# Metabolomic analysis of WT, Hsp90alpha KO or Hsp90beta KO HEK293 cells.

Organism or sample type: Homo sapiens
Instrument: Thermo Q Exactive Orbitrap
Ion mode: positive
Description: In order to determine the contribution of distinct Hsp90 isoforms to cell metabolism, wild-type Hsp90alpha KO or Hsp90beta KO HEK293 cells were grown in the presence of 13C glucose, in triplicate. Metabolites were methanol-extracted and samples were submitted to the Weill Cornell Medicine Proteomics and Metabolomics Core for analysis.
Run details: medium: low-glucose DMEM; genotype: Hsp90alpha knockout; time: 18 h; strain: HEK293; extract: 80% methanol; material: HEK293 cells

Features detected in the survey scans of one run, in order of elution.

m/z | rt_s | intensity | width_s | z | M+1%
507.962 | 877 | 7.8e4 | 25 | - | -
343.047 | 877 | 5.6e4 | 14 | - | -
277.032 | 877 | 4.3e4 | 25 | - | -
439.156 | 877 | 2.9e4 | 18 | - | -
163.108 | 877 | 2.8e4 | 28 | - | -
142.123 | 878 | 8.7e4 | 360 | - | -
528.940 | 878 | 7.0e4 | 29 | - | -
533.956 | 878 | 3.2e4 | 32 | - | -
967.959 | 882 | 4.1e4 | 15 | - | -
562.965 | 882 | 3.4e4 | 13 | - | -
972.976 | 882 | 3.3e4 | 13 | - | -
487.001 | 883 | 3.0e5 | 16 | 1 | 30
501.018 | 883 | 7.7e4 | 19 | - | -
508.984 | 883 | 3.2e4 | 18 | - | -
310.008 | 884 | 6.5e4 | 17 | - | -
546.987 | 884 | 4.9e4 | 15 | - | -
581.968 | 884 | 4.7e4 | 18 | - | -
527.957 | 884 | 3.7e4 | 18 | - | -
522.988 | 884 | 3.7e4 | 20 | - | -
966.976 | 884 | 3.7e4 | 11 | - | -
603.936 | 884 | 2.8e4 | 11 | - | -
505.975 | 886 | 3.1e5 | 19 | 1 | 10
249.046 | 886 | 5.4e4 | 25 | - | -
315.025 | 886 | 4.8e4 | 17 | - | -
431.160 | 887 | 1.5e5 | 13 | 1 | 13
510.990 | 887 | 6.1e4 | 19 | - | -
243.026 | 887 | 3.8e4 | 27 | - | -
425.140 | 888 | 1.1e5 | 13 | 1 | 20
112.050 | 888 | 9.1e4 | 32 | - | -
312.015 | 888 | 3.0e4 | 13 | - | -
318.058 | 889 | 3.4e4 | 15 | - | -
374.061 | 889 | 3.3e4 | 13 | - | -
823.987 | 889 | 2.9e4 | 15 | - | -
217.023 | 891 | 6.5e4 | 13 | - | -
297.057 | 891 | 3.8e4 | 17 | - | -
830.009 | 891 | 3.4e4 | 15 | - | -
341.003 | 892 | 3.4e5 | 22 | 1 | 7
236.998 | 892 | 1.5e5 | 19 | - | -
215.016 | 892 | 1.4e5 | 14 | 1 | 12
102.131 | 892 | 9.2e4 | 14 | - | -
417.144 | 892 | 7.4e4 | 13 | - | -
316.051 | 892 | 6.6e4 | 17 | - | -
347.023 | 893 | 2.0e5 | 20 | - | -
362.985 | 893 | 1.6e5 | 19 | 1 | 10
358.030 | 893 | 1.2e5 | 22 | - | -
329.013 | 893 | 9.1e4 | 17 | - | -
322.992 | 893 | 8.1e4 | 18 | - | -
344.013 | 895 | 6.8e4 | 18 | - | -
365.995 | 895 | 6.1e4 | 17 | - | -
411.124 | 895 | 6.0e4 | 13 | - | -
326.003 | 895 | 5.3e4 | 18 | - | -
369.005 | 896 | 1.6e5 | 20 | - | -
239.005 | 896 | 6.8e4 | 20 | - | -
384.967 | 896 | 4.7e4 | 17 | - | -
388.057 | 898 | 3.3e4 | 13 | - | -
390.987 | 900 | 5.2e4 | 15 | - | -
487.213 | 901 | 1.4e5 | 25 | - | -
306.075 | 901 | 9.6e4 | 17 | - | -
147.105 | 905 | 1.1e5 | 18 | - | -
630.097 | 905 | 9.3e4 | 18 | - | -
147.104 | 905 | 4.5e4 | 18 | - | -
488.216 | 905 | 3.4e4 | 28 | - | -
636.097 | 905 | 3.3e4 | 20 | - | -
325.160 | 906 | 1.2e5 | 22 | 1 | 16
515.111 | 906 | 1.0e5 | 22 | - | -
509.091 | 906 | 7.8e4 | 22 | - | -
631.080 | 906 | 5.9e4 | 18 | - | -
512.101 | 906 | 4.1e4 | 18 | - | -
102.124 | 906 | 4.1e4 | 61 | - | -
112.076 | 906 | 3.5e4 | 175 | - | -
488.112 | 906 | 2.9e4 | 19 | - | -
156.077 | 907 | 2.8e5 | 34 | 1 | 9
490.119 | 907 | 7.7e4 | 16 | 1 | 21
154.086 | 907 | 3.4e4 | 183 | - | -
454.196 | 907 | 2.8e4 | 19 | - | -
326.238 | 909 | 5.3e4 | 18 | - | -
320.218 | 909 | 4.2e4 | 22 | - | -
130.080 | 909 | 2.9e4 | 14 | - | -
493.129 | 910 | 1.7e5 | 23 | - | -
487.108 | 910 | 1.5e5 | 22 | - | -
513.130 | 910 | 6.7e4 | 16 | - | -
639.234 | 910 | 5.2e4 | 15 | - | -
142.086 | 910 | 4.5e4 | 327 | - | -
633.214 | 910 | 4.3e4 | 13 | - | -
587.148 | 910 | 3.3e4 | 14 | - | -
101.107 | 910 | 2.8e4 | 23 | - | -
148.110 | 911 | 2.5e5 | 15 | 1 | 6
191.077 | 911 | 1.6e5 | 22 | - | -
155.081 | 911 | 5.1e4 | 197 | - | -
489.172 | 911 | 4.2e4 | 15 | - | -
142.050 | 911 | 3.6e4 | 261 | - | -
391.196 | 911 | 3.6e4 | 14 | - | -
293.218 | 912 | 2.4e5 | 14 | 1 | 15
358.200 | 912 | 2.0e5 | 14 | 1 | 14
159.113 | 912 | 1.6e5 | 380 | - | -
151.087 | 912 | 4.8e4 | 322 | - | -
131.083 | 912 | 3.0e4 | 10 | - | -
89.060 | 912 | 2.8e4 | 310 | - | -
267.071 | 914 | 1.3e5 | 25 | - | -
570.207 | 914 | 1.3e5 | 11 | 1 | 31
289.053 | 914 | 1.1e5 | 24 | - | -
511.155 | 914 | 7.8e4 | 16 | - | -
117.102 | 914 | 6.1e4 | 357 | - | -
329.069 | 914 | 5.3e4 | 25 | - | -
413.177 | 914 | 3.8e4 | 16 | - | -
172.170 | 914 | 3.5e4 | 165 | - | -
99.092 | 914 | 3.3e4 | 35 | - | -
468.066 | 914 | 3.1e4 | 11 | - | -
609.130 | 914 | 2.9e4 | 16 | - | -
415.153 | 914 | 2.8e4 | 15 | - | -
446.084 | 915 | 2.4e5 | 15 | 1 | 19
452.198 | 915 | 8.7e4 | 11 | - | -
387.030 | 915 | 8.5e4 | 27 | - | -
291.113 | 915 | 7.2e4 | 22 | - | -
654.108 | 915 | 3.8e4 | 20 | - | -
328.075 | 916 | 7.9e4 | 14 | - | -
89.107 | 916 | 5.6e4 | 22 | - | -
306.093 | 917 | 1.6e5 | 13 | 1 | 11
434.985 | 921 | 3.6e4 | 19 | - | -
670.103 | 924 | 1.9e5 | 19 | - | -
364.050 | 924 | 5.6e4 | 23 | - | -
466.113 | 924 | 3.6e4 | 15 | - | -
113.071 | 925 | 4.9e4 | 322 | - | -
266.966 | 925 | 3.6e4 | 97 | - | -
672.109 | 926 | 5.2e4 | 16 | - | -
156.138 | 926 | 3.0e4 | 312 | - | -
675.119 | 928 | 7.6e4 | 18 | - | -
185.092 | 928 | 5.6e4 | 327 | - | -
673.113 | 928 | 5.2e4 | 15 | 1 | 43
692.085 | 928 | 4.8e4 | 18 | - | -
469.122 | 928 | 4.4e4 | 14 | - | -
269.976 | 928 | 3.8e4 | 101 | - | -
671.106 | 929 | 4.4e4 | 18 | - | -
561.944 | 929 | 3.2e4 | 24 | - | -
186.112 | 929 | 2.9e4 | 308 | - | -
545.980 | 930 | 2.1e5 | 21 | 1 | 17
327.008 | 930 | 1.2e5 | 377 | - | -
550.997 | 930 | 1.0e5 | 23 | - | -
541.024 | 930 | 6.7e4 | 21 | - | -
152.056 | 930 | 6.0e4 | 24 | - | -
567.963 | 930 | 4.8e4 | 21 | - | -
548.991 | 930 | 4.7e4 | 18 | - | -
140.107 | 930 | 4.1e4 | 322 | - | -
546.041 | 930 | 3.7e4 | 16 | - | -
562.994 | 930 | 3.4e4 | 23 | - | -
643.943 | 930 | 3.3e4 | 15 | - | -
621.974 | 930 | 3.3e4 | 20 | - | -
527.008 | 931 | 3.8e5 | 20 | 1 | 36
586.994 | 931 | 5.1e4 | 15 | - | -
204.123 | 931 | 4.1e4 | 327 | - | -
563.977 | 931 | 3.0e4 | 16 | - | -
201.066 | 933 | 1.8e5 | 372 | - | -
701.119 | 934 | 4.4e4 | 18 | 1 | 37
720.091 | 934 | 3.3e4 | 23 | - | -
158.092 | 935 | 3.3e5 | 10 | 1 | 8
175.111 | 935 | 2.6e5 | 13 | - | -
175.109 | 935 | 8.7e4 | 24 | - | -
102.124 | 935 | 3.6e4 | 9 | - | -
172.133 | 935 | 3.2e4 | 310 | - | -
703.125 | 936 | 6.1e4 | 19 | - | -
164.143 | 936 | 4.7e4 | 341 | - | -
698.109 | 938 | 1.3e5 | 18 | 1 | 28
175.136 | 938 | 4.0e4 | 14 | - | -
157.108 | 938 | 3.6e4 | 23 | - | -
158.092 | 939 | 3.9e5 | 13 | 1 | 7
319.119 | 939 | 4.1e4 | 25 | - | -
199.169 | 939 | 3.6e4 | 312 | - | -
153.102 | 939 | 3.4e4 | 304 | - | -
141.102 | 939 | 3.0e4 | 283 | - | -
130.097 | 940 | 2.5e5 | 24 | - | -
349.230 | 940 | 1.9e5 | 15 | 1 | 14
70.065 | 940 | 6.2e4 | 24 | - | -
469.190 | 940 | 5.1e4 | 14 | - | -
188.128 | 940 | 4.0e4 | 321 | - | -
213.075 | 940 | 3.3e4 | 23 | - | -
371.212 | 942 | 7.2e4 | 16 | - | -
179.090 | 942 | 6.1e4 | 27 | - | -
127.098 | 942 | 4.8e4 | 24 | - | -
140.082 | 942 | 4.4e4 | 338 | - | -
447.207 | 942 | 3.3e4 | 15 | - | -
171.102 | 942 | 2.9e4 | 241 | - | -
295.077 | 943 | 4.1e5 | 25 | 1 | 7
175.125 | 943 | 2.7e5 | 24 | - | -
317.059 | 943 | 1.6e5 | 22 | - | -
139.087 | 943 | 6.2e4 | 323 | - | -
167.081 | 943 | 5.8e4 | 327 | - | -
386.206 | 943 | 5.8e4 | 22 | - | -
179.064 | 943 | 4.2e4 | 131 | - | -
219.083 | 944 | 1.2e5 | 27 | - | -
415.036 | 944 | 8.6e4 | 23 | - | -
175.131 | 944 | 6.9e4 | 22 | - | -
357.075 | 944 | 4.5e4 | 23 | - | -
76.076 | 945 | 4.2e4 | 261 | - | -
392.129 | 947 | 4.5e4 | 17 | - | -
234.098 | 947 | 3.6e4 | 341 | - | -
355.086 | 947 | 3.0e4 | 23 | - | -
186.185 | 948 | 3.8e4 | 329 | - | -
102.124 | 950 | 4.3e4 | 13 | - | -
755.152 | 952 | 7.3e4 | 15 | 1 | 27
159.157 | 952 | 4.7e4 | 323 | - | -
777.134 | 952 | 3.3e4 | 17 | - | -
727.147 | 952 | 3.2e4 | 15 | - | -
427.053 | 952 | 2.9e4 | 14 | - | -
604.088 | 954 | 2.4e5 | 18 | 1 | 18
609.104 | 954 | 7.0e4 | 17 | - | -
603.084 | 954 | 6.9e4 | 17 | - | -
581.041 | 954 | 4.7e4 | 18 | - | -
607.098 | 954 | 4.1e4 | 15 | - | -
410.026 | 954 | 3.3e4 | 18 | - | -
761.172 | 954 | 2.8e4 | 15 | - | -
405.009 | 956 | 2.8e5 | 15 | 1 | 11
603.023 | 956 | 2.1e5 | 18 | 1 | 19
422.036 | 956 | 1.7e5 | 18 | 1 | 13
156.102 | 956 | 4.0e4 | 329 | - | -
378.114 | 956 | 3.9e4 | 16 | - | -
189.135 | 957 | 1.5e5 | 23 | - | -
609.043 | 957 | 8.0e4 | 18 | - | -
625.005 | 957 | 6.8e4 | 18 | - | -
601.078 | 958 | 5.5e4 | 18 | - | -
250.038 | 962 | 2.4e5 | 20 | 1 | 12
272.020 | 965 | 3.4e4 | 16 | - | -
316.961 | 966 | 2.9e4 | 77 | - | -
330.073 | 983 | 9.0e4 | 113 | - | -
297.916 | 983 | 4.1e4 | 67 | - | -
206.055 | 984 | 4.4e4 | 83 | - | -
279.005 | 984 | 3.1e4 | 81 | - | -
376.964 | 986 | 3.2e4 | 32 | - | -
372.009 | 987 | 6.3e4 | 30 | - | -
460.836 | 987 | 5.0e4 | 53 | - | -
132.077 | 988 | 6.0e4 | 9 | - | -
240.925 | 990 | 1.7e5 | 58 | - | -
378.029 | 990 | 2.8e4 | 32 | - | -
183.975 | 992 | 1.8e5 | 66 | - | -
234.077 | 994 | 9.2e4 | 99 | - | -
132.077 | 994 | 4.3e4 | 5 | - | -
263.146 | 994 | 3.5e4 | 165 | - | -
475.053 | 998 | 4.2e4 | 15 | - | -
220.925 | 999 | 2.8e4 | 55 | - | -
382.865 | 1000 | 7.3e4 | 47 | - | -
360.884 | 1000 | 4.6e4 | 55 | - | -
116.143 | 1002 | 7.9e4 | 316 | - | -
259.961 | 1002 | 4.6e4 | 60 | - | -
132.077 | 1002 | 4.3e4 | 53 | - | -
145.133 | 1002 | 3.4e4 | 299 | - | -
100.076 | 1003 | 1.3e5 | 371 | - | -
458.847 | 1003 | 3.7e4 | 53 | - | -
158.922 | 1004 | 4.5e4 | 60 | - | -
186.912 | 1005 | 3.8e4 | 33 | - | -
222.005 | 1007 | 5.3e4 | 84 | - | -
284.889 | 1008 | 5.7e4 | 43 | - | -
456.858 | 1008 | 4.2e4 | 51 | - | -
244.896 | 1008 | 3.9e4 | 38 | - | -
204.922 | 1008 | 3.1e4 | 39 | - | -
262.907 | 1009 | 3.3e5 | 51 | - | -
107.070 | 1009 | 1.0e5 | 366 | - | -
180.904 | 1009 | 3.3e4 | 54 | - | -
96.044 | 1013 | 1.2e5 | 368 | - | -
160.097 | 1013 | 3.3e4 | 312 | - | -
113.107 | 1015 | 3.9e4 | 310 | - | -
131.118 | 1017 | 2.0e5 | 306 | - | -
304.248 | 1020 | 3.9e4 | 315 | - | -
329.005 | 1021 | 1.2e5 | 363 | - | -
136.112 | 1021 | 6.0e4 | 323 | - | -
583.977 | 1021 | 4.1e4 | 23 | - | -
138.086 | 1021 | 3.6e4 | 323 | - | -
507.981 | 1021 | 2.8e4 | 26 | - | -
464.018 | 1022 | 2.8e5 | 22 | 1 | 15
486.000 | 1022 | 9.5e4 | 24 | - | -
188.176 | 1022 | 8.7e4 | 120 | - | -
138.091 | 1022 | 6.3e4 | 328 | - | -
344.036 | 1022 | 3.3e4 | 23 | - | -
444.011 | 1022 | 2.8e4 | 19 | - | -
304.066 | 1024 | 3.5e5 | 14 | 1 | 12
151.096 | 1024 | 1.7e5 | 379 | - | -
100.112 | 1024 | 7.5e4 | 312 | - | -
785.087 | 1024 | 4.3e4 | 13 | - | -
326.090 | 1024 | 3.7e4 | 14 | - | -
585.952 | 1024 | 2.9e4 | 23 | - | -
687.110 | 1025 | 1.7e5 | 14 | 1 | 31
660.172 | 1025 | 1.7e5 | 10 | 1 | 25
339.103 | 1025 | 1.4e5 | 13 | 1 | 16
360.032 | 1025 | 1.2e5 | 14 | 1 | 11
276.071 | 1025 | 1.2e5 | 14 | - | -
194.045 | 1025 | 1.1e5 | 14 | - | -
286.055 | 1025 | 9.1e4 | 14 | - | -
406.056 | 1025 | 8.8e4 | 17 | 1 | 20
212.055 | 1025 | 6.8e4 | 14 | - | -
258.061 | 1025 | 6.4e4 | 14 | - | -
428.037 | 1025 | 6.2e4 | 19 | - | -
138.066 | 1025 | 4.0e4 | 323 | - | -
109.076 | 1025 | 3.5e4 | 238 | - | -
807.068 | 1025 | 3.5e4 | 15 | - | -
709.092 | 1025 | 3.4e4 | 15 | - | -
202.144 | 1025 | 2.9e4 | 262 | - | -
667.104 | 1025 | 2.9e4 | 11 | - | -
227.060 | 1026 | 2.2e5 | 183 | - | -
465.994 | 1026 | 3.6e4 | 22 | - | -
555.147 | 1026 | 3.6e4 | 17 | - | -
563.970 | 1026 | 3.6e4 | 22 | - | -
561.979 | 1026 | 3.4e4 | 18 | - | -
689.085 | 1026 | 2.9e4 | 10 | - | -
195.123 | 1027 | 7.2e4 | 326 | - | -
149.060 | 1027 | 3.8e4 | 284 | - | -
543.984 | 1027 | 3.3e4 | 23 | - | -
401.050 | 1027 | 3.3e4 | 17 | - | -
347.068 | 1027 | 3.3e4 | 17 | - | -
388.022 | 1029 | 1.2e5 | 22 | 1 | 16
137.071 | 1029 | 9.8e4 | 367 | - | -
522.003 | 1029 | 2.9e4 | 18 | - | -
236.113 | 1030 | 5.0e4 | 275 | - | -
81.053 | 1031 | 5.4e4 | 240 | - | -
136.089 | 1035 | 1.0e5 | 328 | - | -
150.091 | 1035 | 3.2e4 | 308 | - | -
301.967 | 1037 | 2.9e4 | 47 | - | -
110.060 | 1038 | 6.4e4 | 322 | - | -
169.097 | 1038 | 3.0e4 | 63 | - | -
204.045 | 1039 | 5.1e4 | 128 | - | -
211.096 | 1039 | 3.7e4 | 212 | - | -
186.034 | 1040 | 2.5e5 | 146 | - | -
203.061 | 1040 | 8.0e4 | 108 | - | -
135.102 | 1040 | 4.3e4 | 216 | - | -
94.065 | 1040 | 3.1e4 | 335 | - | -
174.160 | 1042 | 7.0e4 | 358 | - | -
89.107 | 1042 | 3.2e4 | 104 | - | -
222.914 | 1043 | 1.0e5 | 18 | - | -
102.124 | 1043 | 5.9e4 | 40 | - | -
186.912 | 1043 | 4.6e4 | 16 | - | -
282.973 | 1043 | 2.8e4 | 40 | - | -
135.055 | 1044 | 5.8e4 | 314 | - | -
162.034 | 1044 | 4.7e4 | 122 | - | -
102.131 | 1044 | 4.5e4 | 12 | - | -
263.941 | 1044 | 4.0e4 | 20 | - | -
180.904 | 1044 | 3.3e4 | 18 | - | -
88.076 | 1046 | 1.8e5 | 374 | - | -
118.123 | 1046 | 7.1e4 | 326 | - | -
124.076 | 1046 | 5.5e4 | 340 | - | -
146.154 | 1046 | 3.3e4 | 315 | - | -
240.925 | 1047 | 1.2e5 | 20 | - | -
298.944 | 1047 | 3.8e4 | 18 | - | -
166.107 | 1047 | 2.8e4 | 255 | - | -
104.992 | 1048 | 8.2e4 | 73 | - | -
102.131 | 1048 | 5.6e4 | 7 | - | -
234.133 | 1048 | 3.5e4 | 311 | - | -
187.108 | 1048 | 3.1e4 | 310 | - | -
85.076 | 1051 | 1.4e5 | 4 | - | -
196.119 | 1051 | 1.1e5 | 5 | - | -
142.948 | 1167 | 2.8e5 | 6 | - | -
202.180 | 1167 | 8.3e4 | 6 | - | -
164.930 | 1167 | 7.5e4 | 6 | - | -
152.057 | 1167 | 4.0e4 | 6 | - | -
262.907 | 1167 | 3.5e4 | 6 | - | -
344.059 | 1167 | 3.0e4 | 6 | - | -
140.002 | 1168 | 3.7e5 | 7 | 1 | 4
181.028 | 1168 | 3.5e5 | 8 | 1 | 6
212.095 | 1168 | 3.5e5 | 7 | 1 | 7
136.062 | 1168 | 2.5e5 | 7 | 1 | 9
104.992 | 1168 | 2.4e5 | 7 | - | -
175.119 | 1168 | 2.4e5 | 7 | 1 | 8
148.060 | 1168 | 2.3e5 | 7 | 1 | 9
132.077 | 1168 | 2.2e5 | 6 | - | -
165.051 | 1168 | 2.1e5 | 7 | 1 | 10
147.076 | 1168 | 1.9e5 | 7 | - | -
118.086 | 1168 | 1.5e5 | 7 | - | -
130.050 | 1168 | 1.3e5 | 7 | - | -
114.066 | 1168 | 1.2e5 | 7 | - | -
180.978 | 1168 | 1.1e5 | 7 | - | -
200.023 | 1168 | 1.1e5 | 7 | - | -
158.012 | 1168 | 1.1e5 | 7 | - | -
206.055 | 1168 | 1.0e5 | 7 | - | -
147.113 | 1168 | 8.9e4 | 7 | - | -
186.995 | 1168 | 8.5e4 | 6 | - | -
222.005 | 1168 | 8.2e4 | 8 | - | -
218.984 | 1168 | 7.7e4 | 7 | - | -
241.049 | 1168 | 6.1e4 | 8 | - | -
212.043 | 1168 | 5.7e4 | 7 | - | -
171.113 | 1168 | 5.5e4 | 7 | - | -
222.055 | 1168 | 5.1e4 | 15 | - | -
223.075 | 1168 | 5.1e4 | 7 | - | -
104.071 | 1168 | 4.5e4 | 7 | - | -
234.077 | 1168 | 4.5e4 | 6 | - | -
142.035 | 1168 | 4.4e4 | 7 | - | -
237.979 | 1168 | 4.2e4 | 4 | - | -
322.077 | 1168 | 4.2e4 | 7 | - | -
177.958 | 1168 | 4.1e4 | 6 | - | -
156.077 | 1168 | 4.0e4 | 8 | - | -
158.996 | 1168 | 4.0e4 | 7 | - | -
120.066 | 1168 | 3.9e4 | 10 | - | -
194.085 | 1168 | 3.9e4 | 7 | - | -
206.027 | 1168 | 3.8e4 | 4 | - | -
98.975 | 1168 | 3.8e4 | 7 | - | -
134.045 | 1168 | 3.8e4 | 10 | - | -
263.146 | 1168 | 3.5e4 | 7 | - | -
170.042 | 1168 | 3.4e4 | 7 | - | -
428.037 | 1168 | 3.3e4 | 4 | - | -
348.070 | 1168 | 3.2e4 | 7 | - | -
240.925 | 1168 | 3.0e4 | 7 | - | -
199.039 | 1168 | 3.0e4 | 10 | - | -
279.005 | 1168 | 2.8e4 | 8 | - | -
225.029 | 1168 | 2.8e4 | 8 | - | -
203.053 | 1168 | 2.8e4 | 6 | - | -
